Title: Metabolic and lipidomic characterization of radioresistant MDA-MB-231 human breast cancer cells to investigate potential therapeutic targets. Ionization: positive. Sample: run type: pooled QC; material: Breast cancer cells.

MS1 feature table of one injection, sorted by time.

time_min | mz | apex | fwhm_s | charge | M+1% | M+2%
0.10 | 706.7 | 1.7e4 | 4 | - | - | -
0.10 | 769.5 | 1.7e4 | 7 | - | - | -
0.10 | 613.8 | 1.5e4 | 6 | - | - | -
0.10 | 793.5 | 1.5e4 | 2 | - | - | -
0.10 | 1054.5 | 1.3e4 | 2 | - | - | -
0.10 | 791.7 | 1.2e4 | 2 | - | - | -
0.10 | 836.7 | 1.2e4 | 3 | - | - | -
0.10 | 1058.5 | 1.2e4 | 2 | - | - | -
0.10 | 640.3 | 1.1e4 | 0 | - | - | -
0.10 | 692.5 | 1.1e4 | 1 | - | - | -
0.10 | 768.6 | 1.9e4 | 2 | - | - | -
0.10 | 596.8 | 1.5e4 | 6 | - | - | -
0.10 | 721.0 | 1.5e4 | 3 | - | - | -
0.10 | 616.5 | 1.4e4 | 4 | - | - | -
0.10 | 826.0 | 1.4e4 | 3 | 1 | 82 | -
0.10 | 896.5 | 1.4e4 | 1 | - | - | -
0.10 | 522.1 | 1.4e4 | 1 | - | - | -
0.10 | 1169.0 | 1.3e4 | 3 | - | - | -
0.10 | 750.3 | 1.3e4 | 2 | - | - | -
0.10 | 1033.0 | 1.3e4 | 2 | - | - | -
0.10 | 825.6 | 1.2e4 | 1 | - | - | -
0.10 | 943.9 | 1.2e4 | 1 | - | - | -
0.10 | 586.6 | 1.1e4 | 1 | - | - | -
0.10 | 1014.5 | 2.4e4 | 4 | - | - | -
0.10 | 774.2 | 2.3e4 | 6 | - | - | -
0.10 | 808.5 | 2.0e4 | 3 | - | - | -
0.10 | 744.5 | 1.9e4 | 5 | 1 | 56 | -
0.10 | 796.2 | 1.7e4 | 3 | - | - | -
0.10 | 1169.6 | 1.5e4 | 1 | - | - | -
0.10 | 536.7 | 1.5e4 | 1 | - | - | -
0.10 | 616.8 | 1.5e4 | 3 | - | - | -
0.10 | 1040.1 | 1.4e4 | 2 | - | - | -
0.10 | 827.5 | 1.4e4 | 4 | - | - | -
0.10 | 575.9 | 1.4e4 | 3 | - | - | -
0.10 | 851.2 | 1.2e4 | 1 | - | - | -
0.10 | 1044.4 | 1.2e4 | 1 | - | - | -
0.10 | 1065.0 | 1.2e4 | 1 | - | - | -
0.10 | 1043.5 | 1.1e4 | 2 | - | - | -
0.10 | 782.5 | 2.3e4 | 2 | - | - | -
0.10 | 1035.4 | 2.2e4 | 3 | - | - | -
0.10 | 684.1 | 2.0e4 | 3 | - | - | -
0.10 | 776.5 | 1.8e4 | 3 | - | - | -
0.10 | 794.6 | 1.8e4 | 3 | - | - | -
0.10 | 792.5 | 1.8e4 | 6 | - | - | -
0.10 | 1040.7 | 1.5e4 | 1 | - | - | -
0.10 | 504.6 | 1.5e4 | 3 | - | - | -
0.10 | 591.1 | 1.5e4 | 6 | - | - | -
0.10 | 1130.2 | 1.2e4 | 2 | - | - | -
0.10 | 1031.2 | 1.2e4 | 2 | - | - | -
0.10 | 521.7 | 1.2e4 | 2 | - | - | -
0.10 | 936.4 | 1.1e4 | 2 | - | - | -
0.10 | 911.4 | 1.1e4 | 1 | - | - | -
0.11 | 805.3 | 2.4e4 | 2 | - | - | -
0.11 | 775.4 | 1.9e4 | 5 | - | - | -
0.11 | 843.2 | 1.7e4 | 1 | - | - | -
0.11 | 1037.4 | 1.5e4 | 6 | - | - | -
0.11 | 773.3 | 1.5e4 | 8 | - | - | -
0.11 | 634.6 | 1.4e4 | 1 | - | - | -
0.11 | 623.3 | 1.4e4 | 2 | - | - | -
0.11 | 680.1 | 1.4e4 | 2 | - | - | -
0.11 | 763.3 | 1.4e4 | 4 | 1 | 77 | -
0.11 | 1032.9 | 1.3e4 | 5 | - | - | -
0.11 | 642.9 | 1.3e4 | 4 | - | - | -
0.11 | 778.4 | 1.2e4 | 5 | - | - | -
0.11 | 591.3 | 1.2e4 | 2 | - | - | -
0.11 | 613.4 | 1.2e4 | 1 | - | - | -
0.11 | 1007.5 | 1.1e4 | 3 | - | - | -
0.11 | 601.0 | 1.1e4 | 3 | - | - | -
0.11 | 626.5 | 2.0e4 | 1 | - | - | -
0.11 | 833.3 | 1.8e4 | 5 | - | - | -
0.11 | 797.0 | 1.6e4 | 8 | - | - | -
0.11 | 773.8 | 1.6e4 | 5 | - | - | -
0.11 | 638.3 | 1.5e4 | 1 | - | - | -
0.11 | 1055.5 | 1.4e4 | 7 | - | - | -
0.11 | 763.7 | 1.3e4 | 5 | - | - | -
0.11 | 632.3 | 1.3e4 | 4 | - | - | -
0.11 | 706.1 | 1.2e4 | 1 | - | - | -
0.11 | 538.2 | 1.1e4 | 1 | - | - | -
0.11 | 894.0 | 1.1e4 | 1 | - | - | -
0.11 | 577.9 | 2.2e4 | 5 | - | - | -
0.11 | 825.2 | 2.0e4 | 8 | 1 | 74 | -
0.11 | 1042.3 | 1.9e4 | 2 | - | - | -
0.11 | 1014.7 | 1.8e4 | 3 | 1 | 70 | -
0.11 | 1039.4 | 1.5e4 | 3 | - | - | -
0.11 | 599.0 | 1.5e4 | 2 | - | - | -
0.11 | 1034.6 | 1.5e4 | 3 | - | - | -
0.11 | 835.0 | 1.4e4 | 3 | - | - | -
0.11 | 677.0 | 1.4e4 | 3 | - | - | -
0.11 | 813.9 | 1.3e4 | 1 | - | - | -
0.11 | 791.3 | 1.3e4 | 3 | - | - | -
0.11 | 984.1 | 1.2e4 | 3 | - | - | -
0.11 | 704.9 | 1.2e4 | 1 | - | - | -
0.11 | 633.4 | 1.1e4 | 1 | - | - | -
0.11 | 735.7 | 1.1e4 | 1 | - | - | -
0.11 | 509.3 | 1.1e4 | 3 | - | - | -
0.11 | 592.5 | 2.1e4 | 1 | - | - | -
0.11 | 896.1 | 2.1e4 | 8 | 1 | 71 | -
0.11 | 766.5 | 1.8e4 | 6 | - | - | -
0.11 | 825.4 | 1.8e4 | 8 | - | - | -
0.11 | 747.5 | 1.7e4 | 7 | 1 | 68 | -
0.11 | 730.6 | 1.6e4 | 4 | - | - | -
0.11 | 639.2 | 1.5e4 | 8 | - | - | -
0.11 | 606.5 | 1.5e4 | 1 | - | - | -
0.11 | 685.3 | 1.4e4 | 2 | - | - | -
0.11 | 823.7 | 1.4e4 | 1 | - | - | -
0.11 | 797.4 | 1.4e4 | 3 | - | - | -
0.11 | 672.2 | 1.4e4 | 1 | - | - | -
0.11 | 640.4 | 1.3e4 | 2 | - | - | -
0.11 | 1008.0 | 1.3e4 | 1 | - | - | -
0.11 | 615.8 | 1.3e4 | 4 | - | - | -
0.11 | 749.6 | 1.1e4 | 2 | - | - | -
0.11 | 1045.9 | 1.1e4 | 1 | - | - | -
0.11 | 1167.8 | 1.1e4 | 2 | - | - | -
0.11 | 1035.9 | 2.0e4 | 3 | - | - | -
0.11 | 643.0 | 1.8e4 | 3 | - | - | -
0.11 | 773.4 | 1.8e4 | 1 | - | - | -
0.11 | 703.3 | 1.7e4 | 6 | - | - | -
0.11 | 794.5 | 1.7e4 | 8 | - | - | -
0.11 | 719.6 | 1.7e4 | 4 | - | - | -
0.11 | 810.2 | 1.5e4 | 3 | - | - | -
0.11 | 797.7 | 1.5e4 | 5 | - | - | -
0.11 | 735.6 | 1.5e4 | 3 | - | - | -
0.11 | 806.1 | 1.5e4 | 3 | - | - | -
0.11 | 821.5 | 1.5e4 | 2 | - | - | -
0.11 | 629.2 | 1.3e4 | 2 | - | - | -
0.11 | 718.1 | 1.2e4 | 1 | - | - | -
0.11 | 1038.7 | 1.2e4 | 4 | - | - | -
0.11 | 1097.3 | 1.1e4 | 1 | - | - | -
0.11 | 1084.5 | 1.1e4 | 1 | - | - | -
0.11 | 628.4 | 1.1e4 | 3 | - | - | -
0.12 | 564.3 | 1.9e4 | 3 | - | - | -
0.12 | 613.1 | 1.8e4 | 7 | - | - | -
0.12 | 686.3 | 1.7e4 | 3 | - | - | -
0.12 | 809.5 | 1.7e4 | 2 | - | - | -
0.12 | 752.4 | 1.5e4 | 1 | - | - | -
0.12 | 1054.9 | 1.5e4 | 2 | - | - | -
0.12 | 831.8 | 1.5e4 | 2 | - | - | -
0.12 | 730.3 | 1.4e4 | 3 | - | - | -
0.12 | 1070.8 | 1.4e4 | 8 | - | - | -
0.12 | 616.2 | 1.3e4 | 1 | - | - | -
0.12 | 757.6 | 1.3e4 | 3 | - | - | -
0.12 | 756.6 | 1.3e4 | 3 | - | - | -
0.12 | 754.5 | 1.3e4 | 2 | - | - | -
0.12 | 780.8 | 1.2e4 | 1 | - | - | -
0.12 | 807.4 | 1.2e4 | 5 | - | - | -
0.12 | 703.5 | 2.4e4 | 1 | - | - | -
0.12 | 578.3 | 2.3e4 | 2 | - | - | -
0.12 | 822.6 | 2.2e4 | 4 | 1 | 56 | -
0.12 | 985.5 | 2.1e4 | 8 | - | - | -
0.12 | 685.1 | 1.9e4 | 7 | - | - | -
0.12 | 823.9 | 1.8e4 | 5 | - | - | -
0.12 | 896.7 | 1.8e4 | 2 | 1 | 71 | -
0.12 | 814.5 | 1.8e4 | 2 | - | - | -
0.12 | 625.9 | 1.6e4 | 8 | - | - | -
0.12 | 684.1 | 1.6e4 | 2 | - | - | -
0.12 | 782.1 | 1.5e4 | 1 | - | - | -
0.12 | 1056.2 | 1.5e4 | 4 | - | - | -
0.12 | 1008.7 | 1.4e4 | 2 | - | - | -
0.12 | 1068.7 | 1.3e4 | 2 | - | - | -
0.12 | 688.3 | 1.3e4 | 2 | - | - | -
0.12 | 1027.6 | 1.3e4 | 3 | - | - | -
0.12 | 918.3 | 1.3e4 | 3 | - | - | -
0.12 | 1071.3 | 1.3e4 | 1 | - | - | -
0.12 | 1020.6 | 1.2e4 | 2 | - | - | -
0.12 | 642.3 | 1.2e4 | 2 | - | - | -
0.12 | 770.6 | 1.2e4 | 3 | - | - | -
0.12 | 600.3 | 1.2e4 | 3 | - | - | -
0.12 | 1042.6 | 1.2e4 | 2 | - | - | -
0.12 | 565.3 | 1.2e4 | 4 | - | - | -
0.12 | 1016.8 | 1.1e4 | 1 | - | - | -
0.12 | 576.4 | 2.2e4 | 1 | - | - | -
0.12 | 810.5 | 2.2e4 | 5 | - | - | -
0.12 | 775.1 | 2.0e4 | 4 | - | - | -
0.12 | 596.1 | 1.8e4 | 5 | - | - | -
0.12 | 834.2 | 1.8e4 | 2 | - | - | -
0.12 | 772.7 | 1.7e4 | 4 | - | - | -
0.12 | 798.2 | 1.6e4 | 5 | - | - | -
0.12 | 627.4 | 1.6e4 | 3 | - | - | -
0.12 | 984.7 | 1.6e4 | 1 | - | - | -
0.12 | 1043.3 | 1.6e4 | 7 | - | - | -
0.12 | 1038.8 | 1.5e4 | 3 | 1 | 101 | -
0.12 | 798.3 | 1.5e4 | 2 | - | - | -
0.12 | 809.3 | 1.4e4 | 5 | - | - | -
0.12 | 669.4 | 1.4e4 | 1 | - | - | -
0.12 | 575.6 | 1.4e4 | 6 | - | - | -
0.12 | 676.2 | 1.3e4 | 1 | - | - | -
0.12 | 631.4 | 1.3e4 | 3 | - | - | -
0.12 | 522.1 | 1.2e4 | 2 | - | - | -
0.12 | 638.8 | 1.2e4 | 2 | - | - | -
0.12 | 987.3 | 1.2e4 | 1 | - | - | -
0.12 | 828.2 | 1.2e4 | 2 | - | - | -
0.12 | 922.3 | 1.1e4 | 2 | - | - | -
0.12 | 690.4 | 1.1e4 | 2 | - | - | -
0.12 | 693.1 | 1.1e4 | 2 | - | - | -
0.12 | 908.2 | 1.1e4 | 1 | - | - | -
0.12 | 782.6 | 2.2e4 | 2 | - | - | -
0.12 | 585.2 | 2.1e4 | 3 | 1 | 61 | -
0.12 | 805.5 | 2.0e4 | 3 | 1 | 82 | -
0.12 | 1035.7 | 1.9e4 | 3 | - | - | -
0.12 | 641.4 | 1.7e4 | 2 | - | - | -
0.12 | 830.6 | 1.7e4 | 3 | - | - | -
0.12 | 822.3 | 1.6e4 | 4 | 1 | 79 | -
0.12 | 836.4 | 1.6e4 | 3 | 1 | 76 | -
0.12 | 825.7 | 1.5e4 | 3 | - | - | -
0.12 | 1073.8 | 1.5e4 | 3 | - | - | -
0.12 | 832.9 | 1.5e4 | 2 | - | - | -
0.12 | 795.0 | 1.4e4 | 2 | - | - | -
0.12 | 744.6 | 1.3e4 | 2 | - | - | -
0.12 | 722.4 | 1.3e4 | 6 | - | - | -
0.12 | 897.2 | 1.3e4 | 2 | - | - | -
0.12 | 1169.4 | 1.3e4 | 2 | - | - | -
0.12 | 1042.0 | 1.2e4 | 4 | - | - | -
0.12 | 617.0 | 1.2e4 | 1 | - | - | -
0.12 | 537.4 | 1.2e4 | 5 | - | - | -
0.12 | 680.5 | 1.2e4 | 2 | - | - | -
0.12 | 745.5 | 1.1e4 | 2 | - | - | -
0.12 | 566.3 | 1.1e4 | 3 | - | - | -
0.17 | 783.0 | 2.2e4 | 13 | - | - | -
0.17 | 759.0 | 1.5e4 | 13 | - | - | -
0.17 | 707.1 | 1.2e4 | 13 | - | - | -
0.17 | 705.3 | 1.2e4 | 13 | - | - | -
0.18 | 765.3 | 2.1e4 | 13 | - | - | -
0.18 | 723.1 | 1.6e4 | 17 | - | - | -
0.18 | 758.4 | 1.6e4 | 12 | - | - | -
0.18 | 756.3 | 1.5e4 | 13 | - | - | -
0.18 | 747.4 | 1.5e4 | 13 | - | - | -
0.18 | 757.0 | 1.4e4 | 12 | - | - | -
0.18 | 757.9 | 1.4e4 | 12 | - | - | -
0.18 | 707.9 | 1.3e4 | 13 | - | - | -
0.18 | 795.8 | 1.3e4 | 17 | 1 | 65 | -
0.18 | 781.8 | 1.3e4 | 12 | - | - | -
0.18 | 706.2 | 1.3e4 | 12 | - | - | -
0.18 | 744.1 | 1.2e4 | 12 | - | - | -
0.18 | 724.2 | 1.2e4 | 12 | 1 | 67 | -
0.18 | 746.0 | 1.2e4 | 12 | - | - | -
0.18 | 776.0 | 1.2e4 | 12 | - | - | -
0.18 | 782.3 | 1.2e4 | 18 | - | - | -
0.18 | 708.6 | 1.2e4 | 13 | - | - | -
0.18 | 774.0 | 1.2e4 | 17 | - | - | -
0.18 | 807.9 | 1.2e4 | 12 | - | - | -
0.18 | 705.9 | 1.2e4 | 13 | - | - | -
0.18 | 797.9 | 1.2e4 | 12 | 1 | 64 | -
0.66 | 820.9 | 1.9e4 | 2 | - | - | -
0.66 | 820.4 | 1.6e4 | 2 | - | - | -
0.66 | 825.6 | 1.2e4 | 14 | - | - | -
0.66 | 825.2 | 1.2e4 | 2 | - | - | -
0.66 | 819.1 | 1.2e4 | 2 | - | - | -
0.66 | 617.4 | 1.1e4 | 2 | - | - | -
0.66 | 614.3 | 1.1e4 | 14 | - | - | -
0.74 | 506.5 | 1.4e4 | 4 | - | - | -
0.79 | 761.4 | 2.3e4 | 4 | - | - | -
0.79 | 1012.1 | 2.0e4 | 4 | - | - | -
0.79 | 507.8 | 1.8e4 | 6 | 1 | 53 | -
0.79 | 507.3 | 1.7e4 | 4 | - | - | -
0.79 | 801.7 | 1.6e4 | 4 | - | - | -
0.79 | 820.1 | 1.4e4 | 6 | - | - | -
0.79 | 733.3 | 1.3e4 | 5 | - | - | -
0.82 | 804.3 | 2.4e4 | 2 | - | - | -
0.82 | 763.0 | 2.4e4 | 2 | - | - | -
0.82 | 788.6 | 2.3e4 | 2 | - | - | -
0.82 | 806.7 | 2.3e4 | 3 | 1 | 78 | -
0.82 | 763.4 | 2.2e4 | 2 | - | - | -
0.82 | 803.7 | 2.2e4 | 5 | - | - | -
0.82 | 762.6 | 2.1e4 | 2 | - | - | -
0.82 | 762.4 | 2.1e4 | 2 | - | - | -
0.82 | 761.9 | 2.0e4 | 5 | - | - | -
0.82 | 1014.9 | 2.0e4 | 2 | 1 | 49 | -
0.82 | 763.7 | 2.0e4 | 2 | 1 | 73 | -
0.82 | 791.6 | 1.9e4 | 2 | - | - | -
0.82 | 821.7 | 1.9e4 | 2 | 1 | 81 | -
0.82 | 821.2 | 1.9e4 | 2 | 1 | 81 | -
0.82 | 802.9 | 1.8e4 | 4 | - | - | -
0.82 | 792.2 | 1.8e4 | 3 | 1 | 73 | -
0.82 | 820.8 | 1.6e4 | 3 | - | - | -
0.82 | 820.6 | 1.6e4 | 2 | - | - | -
0.82 | 822.2 | 1.6e4 | 3 | 1 | 81 | -
0.82 | 802.6 | 1.6e4 | 2 | - | - | -
0.82 | 802.2 | 1.5e4 | 5 | - | - | -
0.82 | 1011.3 | 1.4e4 | 4 | - | - | -
0.82 | 1010.9 | 1.4e4 | 6 | - | - | -
0.82 | 1015.5 | 1.3e4 | 2 | 1 | 63 | -
0.82 | 733.0 | 1.3e4 | 2 | 1 | 58 | -
0.82 | 787.0 | 1.3e4 | 2 | - | - | -
0.82 | 819.7 | 1.3e4 | 2 | - | - | -
0.82 | 808.5 | 1.2e4 | 2 | 1 | 82 | -
0.82 | 735.0 | 1.2e4 | 2 | - | - | -
0.82 | 809.1 | 1.2e4 | 2 | 1 | 79 | -
0.82 | 793.8 | 1.2e4 | 2 | 1 | 80 | -
0.82 | 735.3 | 1.1e4 | 2 | - | - | -
0.83 | 803.4 | 2.0e4 | 4 | - | - | -
0.83 | 819.4 | 1.3e4 | 5 | - | - | -
0.83 | 801.3 | 1.3e4 | 2 | - | - | -
0.83 | 801.9 | 1.2e4 | 2 | - | - | -
0.83 | 508.4 | 1.2e4 | 5 | - | - | -
0.83 | 760.6 | 1.7e4 | 2 | 1 | 34 | -
0.83 | 1011.0 | 2.3e4 | 1 | 1 | 53 | -
0.83 | 1012.3 | 1.9e4 | 1 | - | - | -
0.83 | 786.6 | 1.8e4 | 1 | - | - | -
0.83 | 803.0 | 1.2e4 | 1 | - | - | -
0.86 | 805.1 | 2.4e4 | 3 | - | - | -
0.86 | 762.9 | 2.4e4 | 2 | - | - | -
0.86 | 804.7 | 2.3e4 | 2 | - | - | -
0.86 | 788.9 | 2.3e4 | 2 | - | - | -
0.86 | 804.4 | 2.3e4 | 2 | - | - | -
0.86 | 791.7 | 2.3e4 | 1 | - | - | -
0.86 | 788.5 | 2.3e4 | 1 | 1 | 17 | -
0.86 | 763.8 | 2.2e4 | 2 | - | - | -
0.86 | 763.5 | 2.2e4 | 1 | - | - | -
0.86 | 792.4 | 2.2e4 | 1 | - | - | -
0.86 | 807.3 | 2.2e4 | 2 | 1 | 75 | -
0.86 | 804.0 | 2.2e4 | 2 | - | - | -
0.86 | 803.5 | 2.2e4 | 2 | - | - | -
0.86 | 762.2 | 2.0e4 | 2 | - | - | -
0.86 | 822.2 | 1.9e4 | 2 | - | - | -
0.86 | 821.9 | 1.9e4 | 3 | - | - | -
0.86 | 821.3 | 1.8e4 | 2 | - | - | -
0.86 | 820.9 | 1.8e4 | 3 | - | - | -
0.86 | 787.9 | 1.8e4 | 2 | - | - | -
0.86 | 823.0 | 1.7e4 | 2 | 1 | 71 | -
0.86 | 820.4 | 1.7e4 | 2 | - | - | -
0.86 | 808.7 | 1.7e4 | 2 | 1 | 81 | -
0.86 | 787.4 | 1.6e4 | 2 | - | - | -
0.86 | 793.0 | 1.6e4 | 2 | - | - | -
0.86 | 802.9 | 1.6e4 | 2 | - | - | -
0.86 | 1011.9 | 1.6e4 | 2 | - | - | -
0.86 | 761.5 | 1.5e4 | 2 | 1 | 22 | -
0.86 | 802.5 | 1.5e4 | 2 | - | - | -
0.86 | 823.6 | 1.5e4 | 2 | 1 | 71 | -
0.86 | 809.3 | 1.5e4 | 2 | - | - | -
0.86 | 761.2 | 1.5e4 | 2 | - | - | -
0.86 | 810.0 | 1.4e4 | 3 | - | - | -
0.86 | 796.0 | 1.4e4 | 2 | - | - | -
0.86 | 811.6 | 1.4e4 | 2 | 1 | 79 | -
0.86 | 820.0 | 1.4e4 | 2 | 1 | 17 | -
0.86 | 786.0 | 1.4e4 | 3 | - | - | -
0.86 | 819.8 | 1.4e4 | 2 | 1 | 17 | -
0.86 | 818.6 | 1.3e4 | 1 | 1 | 60 | -
0.86 | 1011.3 | 1.3e4 | 2 | 1 | 51 | -
0.86 | 812.1 | 1.3e4 | 2 | - | - | -
0.86 | 810.6 | 1.3e4 | 1 | - | - | -
0.86 | 794.5 | 1.3e4 | 2 | - | - | -
0.86 | 824.4 | 1.3e4 | 2 | - | - | -
0.86 | 819.0 | 1.3e4 | 2 | - | - | -
0.86 | 785.7 | 1.3e4 | 2 | 1 | 50 | -
0.86 | 735.7 | 1.3e4 | 2 | - | - | -
0.86 | 795.5 | 1.3e4 | 2 | - | - | -
0.86 | 794.9 | 1.3e4 | 2 | - | - | -
0.86 | 760.5 | 1.3e4 | 2 | - | - | -
0.86 | 812.5 | 1.3e4 | 2 | - | - | -
0.86 | 734.6 | 1.2e4 | 2 | - | - | -
0.86 | 785.3 | 1.2e4 | 2 | 1 | 52 | -
0.86 | 825.1 | 1.2e4 | 2 | - | - | -
0.86 | 811.1 | 1.2e4 | 2 | - | - | -
0.86 | 801.7 | 1.2e4 | 2 | - | - | -
0.86 | 798.9 | 1.2e4 | 2 | - | - | -
0.86 | 817.8 | 1.2e4 | 2 | - | - | -
0.86 | 796.8 | 1.2e4 | 2 | - | - | -
0.86 | 825.6 | 1.2e4 | 2 | - | - | -
0.86 | 797.5 | 1.2e4 | 2 | - | - | -
0.86 | 736.6 | 1.2e4 | 2 | - | - | -
0.86 | 796.4 | 1.1e4 | 2 | - | - | -
0.86 | 826.7 | 1.1e4 | 3 | - | - | -
0.86 | 800.5 | 1.1e4 | 3 | - | - | -
0.86 | 784.6 | 1.1e4 | 3 | - | - | -
0.86 | 813.2 | 1.1e4 | 1 | - | - | -
0.86 | 799.3 | 1.1e4 | 2 | - | - | -
0.86 | 825.9 | 1.1e4 | 2 | - | - | -
0.86 | 798.6 | 1.1e4 | 2 | - | - | -
0.87 | 506.6 | 1.1e4 | 2 | - | - | -
0.87 | 1011.5 | 2.2e4 | 2 | 1 | 68 | -
0.91 | 803.5 | 1.5e4 | 2 | - | - | -
0.92 | 1036.9 | 2.4e4 | 4 | - | - | -
0.92 | 747.1 | 2.3e4 | 3 | 1 | 64 | -
0.92 | 1037.4 | 2.2e4 | 4 | - | - | -
0.92 | 986.0 | 2.2e4 | 5 | - | - | -
0.92 | 769.0 | 2.1e4 | 4 | - | - | -
0.92 | 1036.3 | 2.0e4 | 4 | - | - | -
0.92 | 719.0 | 1.9e4 | 3 | - | - | -
0.92 | 775.7 | 1.8e4 | 4 | - | - | -
0.92 | 595.9 | 1.8e4 | 4 | - | - | -
0.92 | 1035.8 | 1.8e4 | 4 | - | - | -
0.92 | 749.0 | 1.6e4 | 6 | - | - | -
0.92 | 811.1 | 1.6e4 | 3 | - | - | -
0.92 | 680.9 | 1.6e4 | 4 | - | - | -
0.92 | 1042.6 | 1.5e4 | 5 | - | - | -
0.92 | 775.1 | 1.5e4 | 3 | - | - | -
0.92 | 579.4 | 1.4e4 | 6 | - | - | -
0.92 | 677.8 | 1.4e4 | 4 | 1 | 13 | 11
0.92 | 1040.0 | 1.3e4 | 7 | - | - | -
0.92 | 748.7 | 1.3e4 | 3 | - | - | -
0.92 | 781.0 | 1.3e4 | 3 | 1 | 68 | -
0.92 | 823.6 | 1.2e4 | 4 | - | - | -
0.92 | 1033.9 | 1.2e4 | 3 | - | - | -
0.92 | 731.1 | 1.1e4 | 3 | - | - | -
0.92 | 777.8 | 1.1e4 | 5 | - | - | -
0.92 | 812.8 | 1.1e4 | 4 | - | - | -
0.97 | 821.6 | 2.1e4 | 5 | - | - | -
0.97 | 807.6 | 2.1e4 | 2 | - | - | -
0.97 | 790.5 | 2.1e4 | 5 | - | - | -
0.97 | 821.9 | 2.0e4 | 5 | - | - | -
